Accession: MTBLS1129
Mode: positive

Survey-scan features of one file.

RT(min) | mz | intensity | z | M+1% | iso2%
2.52 | 649.348 | 4.6e3 | 3 | 92 | -
2.52 | 293.192 | 3.8e3 | - | - | -
2.53 | 167.549 | 5.0e3 | - | - | -
2.53 | 457.109 | 3.3e3 | - | - | -
2.53 | 765.368 | 8.6e3 | 2 | 74 | -
2.53 | 523.234 | 8.5e3 | 3 | 92 | -
2.53 | 392.680 | 8.3e3 | - | - | -
2.53 | 392.931 | 8.3e3 | - | - | -
2.53 | 556.485 | 4.1e3 | - | - | -
2.53 | 393.176 | 3.6e3 | - | - | -
2.54 | 295.129 | 5.6e3 | - | - | -
2.54 | 409.520 | 3.2e3 | - | - | -
2.54 | 396.875 | 2.1e4 | 3 | 60 | -
2.54 | 263.138 | 8.4e3 | - | - | -
2.54 | 594.803 | 5.0e3 | 2 | 70 | -
2.54 | 820.901 | 4.9e3 | 2 | 83 | -
2.55 | 560.257 | 6.6e3 | 3 | 70 | -
2.55 | 453.980 | 3.1e3 | - | - | -
2.56 | 344.227 | 1.7e4 | 1 | 15 | -
2.56 | 126.991 | 4.7e3 | - | - | -
2.56 | 587.786 | 3.2e3 | 2 | 97 | -
2.56 | 378.209 | 3.2e3 | 2 | 48 | -
2.56 | 365.157 | 5.1e3 | - | - | -
2.57 | 653.328 | 7.9e3 | 1 | 33 | -
2.57 | 256.954 | 3.1e3 | - | - | -
2.57 | 255.945 | 1.5e4 | - | - | -
2.57 | 129.979 | 4.2e3 | - | - | -
2.57 | 346.141 | 4.2e3 | - | - | -
2.58 | 372.219 | 6.3e3 | 2 | 37 | -
2.58 | 363.698 | 6.0e3 | - | - | -
2.58 | 340.819 | 5.4e3 | 3 | 49 | -
2.58 | 436.236 | 5.2e3 | - | - | -
2.58 | 463.912 | 4.8e3 | 3 | 80 | -
2.58 | 532.653 | 4.7e3 | 3 | 78 | -
2.58 | 176.558 | 4.6e3 | - | - | -
2.58 | 363.534 | 4.5e3 | 3 | 71 | -
2.58 | 547.762 | 4.0e3 | 1 | 31 | -
2.58 | 547.303 | 3.8e3 | 3 | 90 | -
2.58 | 436.035 | 3.8e3 | - | - | -
2.58 | 436.432 | 3.5e3 | - | - | -
2.58 | 491.750 | 1.8e4 | 2 | 49 | -
2.58 | 358.197 | 1.0e4 | - | - | -
2.58 | 526.046 | 9.4e3 | 2 | 46 | -
2.58 | 526.295 | 9.4e3 | - | - | -
2.58 | 546.777 | 3.8e3 | - | - | -
2.58 | 147.036 | 3.8e3 | - | - | -
2.59 | 472.290 | 1.6e4 | 2 | 56 | -
2.59 | 377.550 | 6.0e3 | 3 | 63 | -
2.59 | 494.269 | 3.9e3 | 2 | 48 | -
2.59 | 154.005 | 3.7e3 | - | - | -
2.59 | 583.278 | 1.1e4 | 2 | 48 | -
2.59 | 459.990 | 7.0e3 | 2 | 55 | -
2.59 | 460.239 | 6.7e3 | - | - | -
2.59 | 613.318 | 4.5e3 | - | - | -
2.59 | 401.837 | 3.8e3 | 3 | 65 | -
2.59 | 236.073 | 3.7e3 | - | - | -
2.59 | 545.292 | 3.5e3 | - | - | -
2.60 | 236.999 | 4.7e3 | - | - | -
2.60 | 661.060 | 9.8e3 | - | - | -
2.60 | 578.303 | 6.8e3 | 2 | 58 | -
2.60 | 578.432 | 6.1e3 | - | - | -
2.60 | 660.490 | 5.2e3 | - | - | -
2.60 | 621.328 | 5.1e3 | - | - | -
2.60 | 770.404 | 4.4e3 | - | - | -
2.60 | 924.676 | 4.3e3 | - | - | -
2.60 | 661.349 | 4.2e3 | - | - | -
2.60 | 456.236 | 3.6e3 | - | - | -
2.60 | 924.879 | 3.3e3 | - | - | -
2.61 | 709.936 | 1.8e4 | - | - | -
2.61 | 710.078 | 1.6e4 | - | - | -
2.61 | 660.774 | 1.4e4 | - | - | -
2.61 | 710.219 | 1.3e4 | - | - | -
2.61 | 770.734 | 1.2e4 | - | - | -
2.61 | 828.087 | 1.2e4 | - | - | -
2.61 | 709.791 | 1.1e4 | - | - | -
2.61 | 660.637 | 1.1e4 | - | - | -
2.61 | 770.566 | 9.4e3 | 3 | 122 | -
2.61 | 710.364 | 9.1e3 | - | - | -
2.61 | 771.066 | 8.1e3 | - | - | -
2.61 | 828.424 | 7.7e3 | - | - | -
2.61 | 827.919 | 7.5e3 | 3 | 151 | -
2.61 | 452.732 | 6.7e3 | 2 | 45 | -
2.61 | 621.449 | 5.2e3 | - | - | -
2.61 | 578.179 | 5.0e3 | 2 | 53 | -
2.61 | 670.923 | 4.3e3 | - | - | -
2.61 | 621.573 | 4.3e3 | - | - | -
2.61 | 709.648 | 4.2e3 | 1 | 62 | -
2.61 | 578.558 | 4.2e3 | - | - | -
2.61 | 710.511 | 4.0e3 | - | - | -
2.61 | 621.194 | 3.6e3 | - | - | -
2.61 | 448.189 | 2.0e4 | 3 | 63 | -
2.61 | 671.778 | 6.2e3 | 2 | 68 | -
2.61 | 460.837 | 5.1e3 | 3 | 64 | -
2.61 | 442.864 | 3.5e3 | - | - | -
2.61 | 827.754 | 3.4e3 | 1 | 73 | -
2.61 | 663.790 | 3.2e3 | - | - | -
2.61 | 383.223 | 3.1e3 | - | - | -
2.62 | 745.416 | 1.2e4 | 1 | 32 | -
2.62 | 605.333 | 8.5e3 | 2 | 73 | -
2.62 | 573.760 | 4.3e3 | - | - | -
